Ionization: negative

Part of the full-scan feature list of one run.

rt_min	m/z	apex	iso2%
5.29	530.100	1.5e1	-
5.29	460.083	1.2e1	-
5.30	414.099	2.9e1	-
5.30	617.994	4.1e0	-
5.31	577.008	4.3e1	-
5.31	103.923	9.2e0	-
5.31	100.932	7.1e0	-
5.31	579.993	7.1e0	-
5.32	183.014	1.5e1	-
5.32	115.921	1.5e1	-
5.34	551.138	2.1e1	-
5.34	777.326	2.8e1	-
5.34	582.066	1.8e1	-
5.36	558.217	2.5e1	-
5.37	704.247	1.8e1	-
5.38	838.324	3.6e1	-
5.38	206.973	1.6e1	-
5.39	133.016	2.6e1	-
5.40	759.256	2.8e1	-
5.40	321.189	1.2e1	-
5.40	145.935	5.7e0	-
5.40	179.110	2.7e1	-
5.40	799.224	2.4e1	-
5.41	611.138	7.1e0	-
5.41	100.934	6.8e0	-
5.42	678.146	2.8e1	-
5.42	732.084	2.4e1	-
5.42	178.981	1.2e1	-
5.42	164.052	1.1e1	-
5.43	1236.277	4.4e1	-
5.43	501.148	2.6e1	-
5.43	183.014	1.6e1	-
5.43	115.916	1.3e1	-
5.43	907.245	6.1e0	-
5.43	853.983	5.1e0	-
5.44	349.094	3.1e1	-
5.45	708.117	2.7e1	-
5.45	639.162	2.1e1	-
5.45	683.400	1.4e1	-
5.45	368.106	1.0e1	-
5.46	134.990	1.3e1	-
5.46	605.161	1.1e1	-
5.46	682.070	6.7e0	-
5.47	681.380	2.2e1	-
5.47	731.068	1.6e1	-
5.48	277.069	1.4e1	-
5.48	117.933	8.1e0	-
5.49	103.919	9.2e0	-
5.50	173.874	9.7e0	-
5.50	401.123	9.1e0	-
5.50	713.256	3.0e0	-
5.50	133.014	1.3e1	-
5.50	763.263	7.5e0	-
5.50	532.079	4.1e0	-
5.51	146.942	1.9e1	-
5.51	501.164	1.3e1	-
5.51	178.980	1.3e1	-
5.52	941.323	6.1e0	-
5.53	115.926	1.7e1	-
5.53	523.363	3.0e0	-
5.54	537.328	1.4e1	-
5.55	535.304	2.3e1	-
5.55	427.108	1.6e1	-
5.55	206.975	1.6e1	-
5.55	112.992	8.1e0	-
5.56	178.982	1.2e1	-
5.56	607.005	9.3e0	-
5.56	731.031	9.0e0	-
5.56	145.932	7.1e0	-
5.56	985.365	6.1e0	-
5.56	695.121	5.6e0	-
5.56	206.979	1.4e1	-
5.56	615.235	6.1e0	-
5.57	257.127	1.4e1	-
5.58	757.236	3.7e1	-
5.58	115.921	1.8e1	-
5.58	1010.295	3.0e0	-
5.59	678.145	2.3e1	-
5.60	134.988	1.6e1	-
5.60	808.035	4.1e0	-
5.61	490.085	2.0e1	-
5.61	850.230	4.1e0	-
5.61	123.907	7.1e0	-
5.62	118.997	1.1e1	-
5.62	100.934	1.0e1	-
5.63	117.930	1.4e1	-
5.63	775.274	1.2e1	-
5.63	262.855	5.9e0	-
5.63	115.002	4.4e0	-
5.65	387.170	3.1e1	-
5.65	103.924	1.4e1	-
5.65	725.350	5.1e0	-
5.66	218.865	7.1e0	-
5.66	135.901	5.1e0	-
5.67	523.336	2.3e1	-
5.67	181.125	2.1e1	-
5.67	178.978	1.1e1	-
5.68	206.978	1.4e1	-
5.69	134.984	9.5e0	-
5.69	501.146	4.1e0	-
